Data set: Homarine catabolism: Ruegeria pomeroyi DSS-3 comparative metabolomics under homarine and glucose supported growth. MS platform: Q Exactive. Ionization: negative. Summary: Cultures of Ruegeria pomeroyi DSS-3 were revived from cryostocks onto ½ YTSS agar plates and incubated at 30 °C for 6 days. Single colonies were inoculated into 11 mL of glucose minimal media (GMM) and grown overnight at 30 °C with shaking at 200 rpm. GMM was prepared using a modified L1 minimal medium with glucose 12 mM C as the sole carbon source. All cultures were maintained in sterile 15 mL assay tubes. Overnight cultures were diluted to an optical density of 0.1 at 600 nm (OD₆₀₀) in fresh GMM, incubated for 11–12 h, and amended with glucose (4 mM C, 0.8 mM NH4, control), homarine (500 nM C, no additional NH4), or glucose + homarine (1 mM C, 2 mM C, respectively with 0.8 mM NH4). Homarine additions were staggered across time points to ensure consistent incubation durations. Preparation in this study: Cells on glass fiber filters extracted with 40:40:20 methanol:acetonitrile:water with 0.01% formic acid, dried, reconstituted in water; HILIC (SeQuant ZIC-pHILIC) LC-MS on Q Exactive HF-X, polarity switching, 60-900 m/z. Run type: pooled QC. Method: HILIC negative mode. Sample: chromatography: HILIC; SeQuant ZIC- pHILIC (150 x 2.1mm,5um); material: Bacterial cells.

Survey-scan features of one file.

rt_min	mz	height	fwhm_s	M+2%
23.67	61.016	1.4e5	2	-
23.67	61.001	7.6e4	3	-
23.67	123.055	3.4e5	4	-
23.67	72.992	2.5e5	14	-
23.67	123.038	8.0e4	18	-
23.69	61.017	2.9e5	3	-
23.69	147.067	2.1e5	97	-
23.69	101.059	1.2e5	13	-
23.69	216.088	9.7e4	53	-
23.69	173.082	7.7e4	46	-
23.70	120.055	3.7e5	15	-
23.70	87.019	1.5e5	22	-
23.70	123.019	3.4e5	18	-
23.70	61.017	1.7e5	3	-
23.71	214.080	6.6e4	5	-
23.72	100.039	2.2e5	28	-
23.73	138.030	3.3e5	19	-
23.73	112.003	1.4e5	8	-
23.73	94.040	6.8e4	24	-
23.75	131.035	3.5e5	107	-
23.75	159.067	2.4e5	94	-
23.75	106.016	5.9e4	3	-
23.76	61.017	1.4e5	2	-
23.77	120.055	3.8e5	12	-
23.77	127.050	2.9e5	29	-
23.77	141.029	2.2e5	21	-
23.77	146.035	2.5e5	25	-
23.77	115.075	1.5e5	447	-
23.78	120.019	2.5e5	18	-
23.78	174.066	1.0e5	52	-
23.78	138.030	3.5e5	6	-
23.78	214.080	7.3e4	7	-
23.80	61.016	6.1e4	2	-
23.81	85.039	1.8e5	19	-
23.81	61.001	1.3e5	25	-
23.81	61.017	1.2e5	2	-
23.81	118.040	3.6e5	22	-
23.81	90.008	3.0e5	12	-
23.81	107.043	2.4e5	42	-
23.83	112.003	1.8e5	5	-
23.83	96.055	1.3e5	46	-
23.83	94.040	7.9e4	7	-
23.84	72.008	2.8e5	15	-
23.84	121.028	8.6e4	9	-
23.85	90.018	6.1e4	2	-
23.85	100.003	3.5e5	18	-
23.85	93.033	2.1e5	42	-
23.85	146.071	9.1e4	51	-
23.87	85.003	3.1e5	16	-
23.87	61.017	2.3e5	1	-
23.88	61.017	3.5e5	2	-
23.88	123.030	1.0e5	17	-
23.89	141.029	2.6e5	8	-
23.89	228.089	6.0e4	3	-
23.89	177.077	1.7e5	95	-
23.91	72.008	2.7e5	3	-
23.92	146.035	2.9e5	8	-
23.92	135.066	6.8e4	29	-
23.92	158.046	6.0e4	3	-
23.92	133.059	7.6e4	35	-
23.94	121.003	7.3e4	19	-
23.94	100.003	3.4e5	6	-
23.94	160.062	8.7e4	8	-
23.94	129.091	7.7e4	31	-
23.94	61.115	8.3e4	2	-
23.96	61.017	1.6e5	2	-
23.97	164.082	6.5e4	14	-
23.97	106.016	6.3e4	9	-
23.97	84.008	3.3e5	19	-
23.98	137.054	1.2e5	32	-
24.01	61.016	2.8e5	2	-
24.01	121.028	9.9e4	6	-
24.01	61.017	3.0e5	3	-
24.02	202.073	1.5e5	97	-
24.02	92.049	1.0e5	81	-
24.03	112.003	2.3e5	13	-
24.03	137.046	1.9e5	31	-
24.04	110.023	3.4e5	28	-
24.04	115.014	2.3e5	23	-
24.04	124.014	1.3e5	22	-
24.04	208.072	6.4e4	3	-
24.04	115.029	6.0e4	19	-
24.04	214.081	5.9e4	12	-
24.04	121.028	8.1e4	1	-
24.04	119.035	7.4e4	7	-
24.05	90.018	7.7e4	13	-
24.07	199.062	7.7e4	6	-
24.07	108.038	7.5e4	18	-
24.07	64.018	6.2e4	2	-
24.08	121.051	3.5e5	39	-
24.08	61.017	2.6e5	1	-
24.08	123.030	1.0e5	11	-
24.08	189.077	2.4e5	102	-
24.08	136.014	1.2e5	24	-
24.10	61.017	2.9e5	2	-
24.11	89.013	1.7e5	44	-
24.11	106.016	7.0e4	3	-
24.13	90.018	6.8e4	3	-
24.15	82.040	3.4e5	33	-
24.15	61.001	1.6e5	4	-
24.15	123.030	1.3e5	13	-
24.15	61.115	6.8e4	2	-
24.17	120.055	3.6e5	4	-
24.17	141.029	3.3e5	17	-
24.17	93.027	8.8e4	5	-
24.17	61.017	1.3e5	4	-
24.17	185.046	6.6e4	6	-
24.18	112.003	2.5e5	6	-
24.18	90.008	3.2e5	20	-
24.19	61.036	6.0e4	15	-
24.20	117.029	6.0e4	2	-
24.21	120.055	3.3e5	2	-
24.21	106.016	7.9e4	6	-
24.23	110.023	3.4e5	8	-
24.23	61.017	2.0e5	2	-
24.24	106.016	6.8e4	1	-
24.25	126.038	9.7e4	56	-
24.25	100.022	7.9e4	1	-
24.25	61.003	7.3e4	5	-
24.26	61.017	1.9e5	2	-
24.26	115.029	6.1e4	23	-
24.26	106.016	7.2e4	2	-
24.27	90.018	8.1e4	7	-
24.29	106.016	8.5e4	2	-
24.30	120.055	3.5e5	4	-
24.30	79.029	1.7e5	19	-
24.30	121.028	7.9e4	5	-
24.30	120.019	3.3e5	24	-
24.30	61.017	2.6e5	2	-
24.30	219.088	7.2e4	50	-
24.30	144.019	6.1e4	39	-
24.31	178.061	3.2e5	72	-
24.31	162.066	3.0e5	100	-
24.31	188.057	1.0e5	85	-
24.31	214.080	8.2e4	11	-
24.31	165.077	7.8e4	33	-
24.31	230.068	6.9e4	24	-
24.31	147.055	6.4e4	13	-
24.31	203.093	5.9e4	6	-
24.32	146.035	3.8e5	61	-
24.32	111.055	3.7e5	93	-
24.32	161.046	3.5e5	87	-
24.32	160.051	3.2e5	85	-
24.32	155.045	3.1e5	62	-
24.32	143.045	2.4e5	50	-
24.32	101.023	2.4e5	76	-
24.32	137.046	2.3e5	34	-
24.32	132.019	1.7e5	64	-
24.32	134.071	1.1e5	12	-
24.32	90.018	8.6e4	3	-
24.32	192.077	7.8e4	6	-
24.32	200.057	7.1e4	73	-
24.32	210.052	6.3e4	5	-
24.32	120.027	6.2e4	19	-
24.32	94.003	3.3e5	40	-
24.32	80.013	9.2e4	34	-
24.33	131.045	6.9e4	11	-
24.33	147.030	1.4e5	81	-
24.34	61.017	3.3e5	2	-
24.34	191.057	2.6e5	80	-
24.34	182.056	2.4e5	66	-
24.34	167.056	1.2e5	23	-
24.34	96.044	7.2e4	33	-
24.34	153.041	7.1e4	12	-
24.34	112.003	3.4e5	9	-
24.34	190.061	1.2e5	69	-
24.34	201.077	1.1e5	66	-
24.34	232.084	8.6e4	21	-
24.34	197.067	6.4e4	13	-
24.35	98.035	3.4e5	56	-
24.35	67.029	2.7e5	45	-
24.35	193.072	2.0e5	85	-
24.35	123.030	1.3e5	5	-
24.35	217.073	1.0e5	50	-
24.35	117.045	6.9e4	18	-
24.35	84.989	6.6e4	38	-
24.35	61.017	2.2e5	3	-
24.35	180.077	1.2e5	73	-
24.35	94.040	1.0e5	18	-
24.35	172.062	9.5e4	10	-
24.35	124.003	8.8e4	13	-
24.35	122.043	7.6e4	47	-
24.35	204.088	6.3e4	6	-
24.35	98.043	6.2e4	6	-
24.36	135.055	1.7e5	91	-
24.36	121.028	8.3e4	4	-
24.36	129.055	6.2e4	16	-
24.36	133.040	3.5e5	81	-
24.36	177.041	1.7e5	65	-
24.36	108.055	1.3e5	81	-
24.36	190.073	9.1e4	97	-
24.37	130.040	3.4e5	70	-
24.37	85.039	3.1e5	64	-
24.37	154.061	2.7e5	73	-
24.37	154.025	1.4e5	42	-
24.37	159.030	1.2e5	73	-
24.37	196.072	9.7e4	12	-
24.37	215.074	8.8e4	17	-
24.37	95.060	7.4e4	10	-
24.37	94.003	3.8e5	36	-
24.37	112.003	3.5e5	2	-
24.37	121.051	3.5e5	6	-
24.37	112.039	2.8e5	37	-
24.37	187.062	2.2e5	96	-
24.37	79.029	1.7e5	38	-
24.37	90.018	9.7e4	4	-
24.37	106.016	8.7e4	3	-
24.38	89.013	1.9e5	15	-
24.38	201.041	6.1e4	13	-
24.39	61.017	1.7e5	2	-
24.39	101.060	1.5e5	73	-
24.39	115.002	6.8e4	41	-
24.40	219.052	6.5e4	22	-
24.40	173.056	6.2e4	5	-
24.41	129.030	2.6e5	3	-
24.42	106.016	8.6e4	2	-
24.42	131.045	6.9e4	3	-
24.42	135.019	3.8e5	60	-
24.42	84.019	3.8e5	73	-
24.42	82.040	3.6e5	15	-
24.42	130.040	3.5e5	33	-
24.42	133.051	2.9e5	109	-
24.42	149.035	2.8e5	58	-
24.42	116.024	2.8e5	61	-
24.42	180.041	2.3e5	54	-
24.42	205.072	2.1e5	80	-
24.42	173.046	2.1e5	88	-
24.42	158.035	1.3e5	74	-
24.42	165.030	1.2e5	50	-
24.42	209.067	1.1e5	57	-
24.42	166.025	1.1e5	52	-
24.42	135.038	1.0e5	22	-
24.42	169.061	1.0e5	43	-
24.42	172.051	9.7e4	14	-
24.42	142.061	9.3e4	54	-
24.42	176.057	8.0e4	12	-
24.42	112.022	7.9e4	48	-
24.42	178.025	7.5e4	9	-
24.42	138.038	7.3e4	23	-
24.42	67.001	6.7e4	17	-
24.43	110.043	3.0e5	83	-
24.43	179.057	3.0e5	73	-
24.43	151.050	2.9e5	78	-
24.43	138.066	2.6e5	99	-
24.43	116.034	2.2e5	41	-
24.43	156.040	1.8e5	56	-
24.43	170.056	1.7e5	56	-
24.43	117.029	8.3e4	12	-
24.43	64.005	6.3e4	28	-
24.43	61.017	2.9e5	1	-
24.43	162.030	1.8e5	65	-
24.43	123.030	1.4e5	6	-
24.43	198.051	8.8e4	19	-
24.45	137.054	1.4e5	56	-
24.45	207.052	1.1e5	40	-
24.45	124.014	1.8e5	20	-
24.45	99.055	1.2e5	60	-
24.45	214.081	6.8e4	2	-
24.45	118.003	6.0e4	25	-
24.46	136.014	1.5e5	51	-
24.46	90.018	1.1e5	5	-
24.46	117.020	1.0e5	14	-
24.46	140.034	9.8e4	43	-
24.46	153.066	9.1e4	51	-
24.46	176.046	2.7e5	76	-
24.46	126.018	2.5e5	27	-
24.46	92.032	1.4e5	72	-
24.47	112.003	3.3e5	6	-
24.48	100.039	3.4e5	45	-
24.48	61.017	2.5e5	2	-
24.48	96.055	1.5e5	54	-
24.48	106.016	8.8e4	5	-
24.48	117.029	8.1e4	12	-
24.48	220.083	6.9e4	34	-
24.48	244.084	6.8e4	2	-
24.49	90.008	3.6e5	4	-
24.49	121.051	3.1e5	30	-
24.49	61.017	2.0e5	1	-
24.49	144.056	1.2e5	84	-
24.49	131.045	6.8e4	6	-
24.50	102.055	1.1e5	77	-
24.50	121.028	6.6e4	3	-
24.53	101.034	3.0e5	59	-
24.53	106.016	8.1e4	1	-
24.53	147.019	7.3e4	11	-
24.54	214.081	6.2e4	4	-
24.54	123.038	1.3e5	57	-
24.54	121.028	8.2e4	6	-
24.55	103.002	1.4e5	26	-
24.55	96.027	9.2e4	25	-
24.56	192.041	1.0e5	19	-
24.56	61.017	1.8e5	3	-
24.56	168.077	8.5e4	51	-
24.56	223.083	6.8e4	51	-
24.56	206.068	6.1e4	10	-
24.56	126.030	3.7e5	65	-
24.56	112.003	3.5e5	6	-
24.56	135.030	2.4e5	80	-
24.56	115.050	1.6e5	60	-
24.56	214.080	6.9e4	5	-
24.57	61.017	2.0e5	3	-
24.57	112.014	1.5e5	56	-
24.57	106.016	9.8e4	2	-
24.57	115.022	6.6e4	11	-
24.58	89.013	1.7e5	5	-
24.58	141.066	1.1e5	50	-
24.58	125.071	8.0e4	40	-
24.58	151.025	7.1e4	28	-
24.59	83.032	8.2e4	35	-
24.59	129.029	3.6e5	11	-
24.59	116.034	2.1e5	14	-
24.59	138.019	1.2e5	41	-
24.59	163.050	9.8e4	34	-
24.59	151.014	8.5e4	43	-
24.59	123.008	6.0e4	8	-
24.60	194.056	1.6e5	58	-
24.60	90.018	1.1e5	3	-
24.60	207.088	7.7e4	41	-
24.60	61.036	6.5e4	5	-
24.61	151.061	1.6e5	77	-
24.61	203.057	1.4e5	76	-
24.61	185.056	6.2e4	14	-
24.62	108.027	1.1e5	54	-
24.62	120.055	3.5e5	6	-
24.63	109.014	9.0e4	12	-
24.63	104.034	8.2e4	38	-
24.63	153.049	6.2e4	3	-
24.63	85.028	1.1e5	46	-
24.63	184.072	7.3e4	33	-
24.63	130.050	6.8e4	11	-
24.64	67.029	2.9e5	30	-
24.64	168.041	2.7e5	62	-
24.64	89.013	1.9e5	12	-
24.64	167.045	1.8e5	57	-
24.64	144.029	1.5e5	34	-
24.64	195.052	1.0e5	26	-
24.64	189.041	9.9e4	43	-
24.64	233.068	7.9e4	14	-
24.64	148.014	6.6e4	9	-
24.64	152.034	6.4e4	2	-
24.65	115.014	2.7e5	30	-
24.65	61.017	2.2e5	2	-
24.65	117.018	1.9e5	46	-
24.65	99.027	1.5e5	50	-
24.65	61.001	1.4e5	16	-
24.65	112.050	1.1e5	67	-
24.65	99.007	9.7e4	21	-
24.65	108.044	7.7e4	48	-
24.65	179.045	6.7e4	7	-
24.65	121.028	7.2e4	4	-
24.67	61.002	8.8e4	1	-
24.68	90.018	1.2e5	2	-
24.68	61.115	7.6e4	8	-
24.69	106.016	8.6e4	7	-
24.69	61.017	2.4e5	2	-
24.69	69.016	1.9e5	56	-
24.69	89.023	1.1e5	58	-
24.70	66.017	8.6e4	58	-
24.70	112.003	3.0e5	1	-
24.70	87.019	2.7e5	58	-
24.70	114.038	6.2e4	23	-
24.71	61.016	3.0e5	1	-
24.72	106.016	8.4e4	1	-
24.73	84.027	2.4e5	65	-
24.73	157.061	9.0e4	42	-
24.73	165.049	6.1e4	31	-
24.74	124.003	9.0e4	10	-
24.74	131.045	7.4e4	14	-
24.74	106.016	1.0e5	2	-
24.74	108.008	6.3e4	10	-
24.75	120.056	3.4e5	9	-
24.75	96.019	1.6e5	63	-
24.75	115.014	2.6e5	7	-
24.76	112.003	3.4e5	3	-
24.76	80.013	9.5e4	10	-
24.77	137.046	1.7e5	2	-
24.77	77.013	6.5e4	12	-
24.77	100.984	1.3e5	73	-
24.79	90.018	1.1e5	12	-
24.80	112.003	3.4e5	2	-
24.80	102.018	3.2e5	17	-
24.80	137.046	1.9e5	10	-
24.80	87.044	1.2e5	81	-
24.80	128.045	1.1e5	45	-
24.80	61.017	1.7e5	2	-
24.82	118.040	3.3e5	8	-
24.82	73.028	1.4e5	66	-
24.82	131.045	7.0e4	9	-
24.82	121.003	1.2e5	49	-
24.82	61.017	2.9e5	2	-
24.83	88.039	1.2e5	55	-
24.84	121.028	8.0e4	4	-
24.85	109.003	1.9e5	63	-
24.85	165.041	1.7e5	60	-
24.85	89.013	1.8e5	7	-
24.85	106.016	8.7e4	4	-
24.86	116.024	2.4e5	9	-
24.87	128.034	3.5e5	58	-
24.87	153.030	3.0e5	63	-
24.87	61.017	1.8e5	4	-
